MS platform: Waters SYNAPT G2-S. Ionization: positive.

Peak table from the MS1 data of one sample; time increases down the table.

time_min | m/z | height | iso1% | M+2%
0.30 | 194.1175 | 1.5e3 | - | -
0.30 | 181.9327 | 1.0e3 | - | -
0.30 | 198.9392 | 2.6e2 | - | -
0.38 | 225.9130 | 2.6e2 | - | -
0.43 | 140.9677 | 3.4e2 | - | -
0.51 | 296.9049 | 9.2e2 | - | -
0.57 | 113.9639 | 2.7e3 | - | -
0.71 | 268.8770 | 1.6e3 | - | -
0.71 | 189.1597 | 1.5e3 | - | -
0.77 | 140.0682 | 9.7e3 | - | -
0.77 | 347.0846 | 9.2e3 | - | -
0.77 | 307.0817 | 8.4e3 | - | -
0.77 | 110.0715 | 6.3e3 | - | -
0.77 | 156.0768 | 4.4e3 | - | -
0.77 | 295.1484 | 2.0e3 | - | -
0.86 | 273.1432 | 3.1e3 | - | -
0.86 | 309.1647 | 2.6e3 | - | -
0.86 | 259.1302 | 2.2e3 | - | -
0.86 | 211.1058 | 1.9e3 | - | -
0.86 | 260.1123 | 1.6e3 | - | -
0.92 | 283.0181 | 4.9e3 | - | -
1.00 | 399.1422 | 9.3e3 | - | -
1.00 | 273.1072 | 8.9e3 | - | -
1.00 | 298.0960 | 6.8e3 | 20 | -
1.00 | 126.0220 | 5.9e3 | - | -
1.00 | 270.0628 | 5.9e3 | - | -
1.00 | 298.1862 | 5.0e3 | - | -
1.00 | 836.2009 | 3.7e3 | - | -
1.00 | 144.0657 | 3.7e3 | - | -
1.00 | 252.0529 | 3.4e3 | - | -
1.00 | 116.0708 | 2.9e3 | - | -
1.00 | 119.0896 | 2.5e3 | - | -
1.00 | 246.0946 | 2.4e3 | - | -
1.00 | 277.1388 | 2.2e3 | - | -
1.00 | 291.1536 | 2.2e3 | - | -
1.00 | 129.1026 | 1.7e3 | - | -
1.00 | 204.0864 | 1.6e3 | - | -
1.00 | 175.1189 | 1.4e3 | - | -
1.00 | 147.1133 | 1.4e3 | - | -
1.00 | 126.0551 | 1.2e3 | - | -
